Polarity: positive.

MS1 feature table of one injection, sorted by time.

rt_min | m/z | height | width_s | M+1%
0.16 | 145.931 | 2.5e1 | 12 | -
0.16 | 118.945 | 1.5e1 | 6 | -
0.19 | 107.948 | 1.3e1 | 7 | -
0.24 | 186.957 | 3.0e1 | 6 | -
0.27 | 186.961 | 2.2e1 | 4 | -
0.30 | 128.954 | 3.9e1 | 12 | -
0.31 | 143.959 | 2.4e1 | 7 | -
0.38 | 117.934 | 2.5e1 | 8 | -
0.38 | 135.944 | 1.4e1 | 10 | -
0.38 | 112.956 | 1.3e1 | 3 | -
0.39 | 135.949 | 1.6e1 | 9 | -
0.41 | 186.957 | 2.5e1 | 13 | -
0.43 | 258.889 | 1.5e1 | 6 | -
0.47 | 143.961 | 2.3e1 | 8 | -
0.51 | 113.963 | 4.2e1 | 17 | -
0.52 | 182.971 | 1.2e1 | 6 | -
0.52 | 128.950 | 3.2e1 | 6 | -
0.52 | 145.935 | 2.7e1 | 12 | -
0.57 | 258.894 | 1.4e1 | 3 | -
0.60 | 143.959 | 2.6e1 | 10 | -
0.61 | 143.962 | 2.1e1 | 5 | -
0.62 | 145.930 | 2.5e1 | 14 | -
0.64 | 117.935 | 2.4e1 | 18 | -
0.65 | 118.944 | 1.4e1 | 5 | -
0.68 | 146.167 | 5.2e1 | 5 | -
0.68 | 203.924 | 2.1e1 | 4 | -
0.69 | 146.164 | 4.8e1 | 7 | -
0.70 | 416.864 | 5.2e1 | 4 | -
0.70 | 498.908 | 4.4e1 | 3 | -
0.70 | 130.020 | 3.5e1 | 4 | -
0.70 | 123.043 | 3.3e1 | 5 | -
0.70 | 682.819 | 3.3e1 | 3 | -
0.70 | 698.858 | 2.0e1 | 3 | -
0.70 | 145.940 | 1.6e1 | 3 | -
0.71 | 256.942 | 5.7e1 | 4 | -
0.71 | 528.883 | 5.6e1 | 3 | -
0.71 | 610.880 | 5.6e1 | 2 | -
0.71 | 411.919 | 5.2e1 | 3 | -
0.71 | 611.886 | 5.2e1 | 3 | -
0.71 | 556.860 | 4.6e1 | 4 | -
0.71 | 442.873 | 4.3e1 | 3 | -
0.71 | 482.852 | 3.9e1 | 3 | -
0.71 | 451.899 | 3.7e1 | 2 | -
0.71 | 483.859 | 3.6e1 | 3 | -
0.71 | 497.908 | 3.2e1 | 3 | -
0.71 | 786.810 | 3.2e1 | 4 | -
0.71 | 115.989 | 2.8e1 | 4 | -
0.71 | 149.954 | 2.6e1 | 4 | -
0.71 | 872.793 | 2.5e1 | 3 | -
0.71 | 568.839 | 2.5e1 | 3 | -
0.71 | 899.794 | 2.1e1 | 3 | -
0.71 | 398.834 | 2.0e1 | 3 | -
0.71 | 699.853 | 1.6e1 | 3 | -
0.71 | 102.023 | 1.2e1 | 3 | -
0.72 | 700.797 | 5.9e1 | 3 | -
0.72 | 674.821 | 5.5e1 | 3 | -
0.72 | 701.790 | 5.5e1 | 3 | -
0.72 | 327.892 | 4.5e1 | 4 | -
0.72 | 133.000 | 3.9e1 | 5 | -
0.72 | 105.004 | 3.9e1 | 4 | -
0.72 | 123.041 | 3.4e1 | 4 | -
0.72 | 868.833 | 3.1e1 | 3 | -
0.72 | 529.870 | 2.9e1 | 3 | -
0.72 | 680.828 | 2.6e1 | 4 | -
0.72 | 454.885 | 2.4e1 | 4 | -
0.72 | 759.807 | 1.9e1 | 3 | -
0.72 | 101.025 | 1.2e1 | 4 | -
0.73 | 702.786 | 5.8e1 | 4 | 73
0.73 | 100.024 | 5.2e1 | 5 | -
0.73 | 129.021 | 4.9e1 | 3 | -
0.73 | 117.947 | 3.8e1 | 4 | -
0.73 | 224.902 | 2.3e1 | 4 | -
0.73 | 727.852 | 2.2e1 | 3 | -
0.73 | 447.818 | 1.5e1 | 3 | -
0.74 | 726.866 | 2.6e1 | 2 | -
0.74 | 116.987 | 2.5e1 | 4 | -
0.80 | 210.888 | 5.7e1 | 3 | -
0.84 | 486.704 | 5.4e1 | 2 | -
0.84 | 350.771 | 5.3e1 | 4 | -
0.85 | 540.785 | 3.2e1 | 2 | -
0.85 | 187.026 | 2.1e1 | 2 | -
0.85 | 584.683 | 2.0e1 | 2 | -
0.85 | 149.065 | 5.0e1 | 3 | -
0.86 | 176.893 | 2.8e1 | 5 | -
0.87 | 388.908 | 4.1e1 | 3 | -
0.88 | 118.087 | 3.3e1 | 3 | -
0.89 | 563.232 | 5.2e1 | 2 | -
0.89 | 203.051 | 4.9e1 | 4 | -
0.90 | 159.052 | 3.5e1 | 2 | -
0.90 | 513.121 | 2.7e1 | 3 | -
0.92 | 134.046 | 5.0e1 | 4 | -
0.92 | 120.069 | 1.7e1 | 4 | -
0.94 | 112.051 | 4.6e1 | 3 | -
0.94 | 146.091 | 4.4e1 | 3 | -
0.94 | 696.212 | 4.2e1 | 2 | -
0.94 | 381.651 | 3.5e1 | 3 | -
0.94 | 525.656 | 3.1e1 | 2 | -
0.94 | 713.190 | 2.9e1 | 2 | -
0.94 | 414.040 | 2.1e1 | 3 | -
0.95 | 837.126 | 5.9e1 | 4 | -
0.95 | 161.094 | 5.9e1 | 4 | -
0.95 | 645.161 | 5.6e1 | 3 | -
0.95 | 322.081 | 5.5e1 | 3 | -
0.95 | 396.033 | 5.1e1 | 4 | 43
0.95 | 265.012 | 4.8e1 | 9 | -
0.95 | 631.142 | 4.8e1 | 3 | -
0.95 | 740.165 | 3.3e1 | 3 | -
0.95 | 775.131 | 2.9e1 | 3 | -
0.96 | 776.108 | 5.5e1 | 4 | -
0.96 | 836.120 | 4.9e1 | 3 | -
0.96 | 1202.238 | 4.3e1 | 4 | -
0.96 | 805.182 | 3.6e1 | 3 | -
0.96 | 1141.233 | 3.3e1 | 2 | -
0.96 | 461.200 | 5.8e1 | 3 | -
0.96 | 332.135 | 3.8e1 | 3 | -
0.96 | 499.108 | 2.9e1 | 3 | -
0.96 | 185.012 | 2.8e1 | 4 | -
0.96 | 362.997 | 2.8e1 | 4 | -
0.96 | 463.064 | 2.7e1 | 4 | -
0.97 | 210.941 | 3.6e1 | 5 | -
0.97 | 501.033 | 3.3e1 | 7 | -
0.97 | 554.962 | 3.0e1 | 3 | -
0.97 | 553.046 | 2.7e1 | 4 | -
0.97 | 995.044 | 2.6e1 | 3 | -
0.98 | 1033.011 | 2.6e1 | 4 | -
0.99 | 652.939 | 3.1e1 | 5 | -
1.00 | 174.889 | 4.4e1 | 6 | -
1.00 | 212.843 | 3.1e1 | 6 | -
1.00 | 613.149 | 2.4e1 | 3 | -
1.00 | 222.945 | 2.3e1 | 5 | -
1.01 | 212.846 | 3.2e1 | 4 | -
1.01 | 157.011 | 1.7e1 | 5 | -
1.02 | 723.201 | 2.2e1 | 3 | -
1.03 | 495.024 | 2.9e1 | 4 | -
1.03 | 314.976 | 2.7e1 | 4 | -
1.03 | 189.042 | 1.3e1 | 4 | -
1.04 | 531.052 | 1.6e1 | 3 | -
1.04 | 433.009 | 1.5e1 | 3 | -
1.04 | 305.999 | 1.4e1 | 6 | -
1.05 | 113.967 | 2.0e1 | 4 | -
1.06 | 247.041 | 3.6e1 | 8 | -
1.08 | 280.947 | 3.0e1 | 8 | -
1.09 | 189.040 | 1.3e1 | 4 | -
1.10 | 244.990 | 2.3e1 | 5 | -
1.10 | 113.023 | 1.6e1 | 11 | -
1.11 | 141.959 | 1.9e1 | 6 | -
1.11 | 143.032 | 1.7e1 | 4 | -
1.11 | 230.992 | 1.4e1 | 7 | -
1.12 | 227.016 | 3.5e1 | 5 | -
1.12 | 125.023 | 1.6e1 | 5 | -
1.12 | 305.135 | 1.3e1 | 7 | -
1.12 | 169.013 | 3.8e1 | 8 | -
1.14 | 205.951 | 2.3e1 | 6 | -
1.14 | 157.010 | 1.8e1 | 4 | -
1.15 | 247.046 | 3.0e1 | 4 | -
1.15 | 205.955 | 2.0e1 | 7 | -
1.17 | 543.133 | 3.6e1 | 5 | -
1.18 | 130.972 | 1.3e1 | 5 | -
1.19 | 113.964 | 2.3e1 | 11 | -
1.20 | 349.965 | 1.5e1 | 5 | -
1.21 | 383.073 | 3.1e1 | 4 | -
1.21 | 362.998 | 2.7e1 | 5 | -
1.22 | 128.950 | 2.1e1 | 5 | -
1.23 | 128.953 | 2.5e1 | 14 | -
1.26 | 306.001 | 1.2e1 | 4 | -
1.28 | 148.060 | 2.7e1 | 10 | -
1.29 | 141.959 | 3.9e1 | 21 | 13
1.29 | 152.058 | 5.7e1 | 4 | -
1.29 | 145.965 | 2.8e1 | 4 | -
1.29 | 157.016 | 1.7e1 | 4 | -
1.30 | 158.964 | 2.6e1 | 11 | -
1.31 | 169.993 | 1.5e1 | 2 | -
1.32 | 308.090 | 4.8e1 | 4 | -
1.32 | 112.052 | 3.4e1 | 2 | -
1.32 | 543.122 | 1.9e1 | 3 | -
1.33 | 161.092 | 3.8e1 | 3 | -
1.33 | 130.089 | 3.0e1 | 2 | -
1.33 | 233.112 | 1.9e1 | 3 | -
1.34 | 189.038 | 1.5e1 | 4 | -
1.34 | 115.039 | 1.3e1 | 4 | -
1.34 | 124.037 | 3.8e1 | 3 | -
1.37 | 158.961 | 2.6e1 | 6 | -
1.38 | 130.050 | 2.5e1 | 3 | -
1.38 | 130.971 | 2.4e1 | 4 | -
1.40 | 157.018 | 2.7e1 | 3 | -
1.40 | 453.960 | 1.7e1 | 4 | -
1.41 | 261.060 | 1.9e1 | 5 | -
1.42 | 419.958 | 2.6e1 | 4 | -
1.43 | 175.026 | 1.7e1 | 9 | -
1.44 | 104.052 | 4.0e1 | 5 | -
1.44 | 269.965 | 1.5e1 | 4 | -
1.45 | 277.033 | 2.7e1 | 4 | -
1.45 | 261.055 | 2.3e1 | 6 | -
1.48 | 228.045 | 1.9e1 | 8 | -
1.49 | 461.976 | 2.3e1 | 5 | -
1.49 | 452.987 | 1.9e1 | 6 | -
1.50 | 449.974 | 5.7e1 | 7 | -
1.50 | 130.053 | 1.3e1 | 4 | -
1.51 | 125.023 | 4.4e1 | 6 | -
1.51 | 462.977 | 3.9e1 | 5 | -
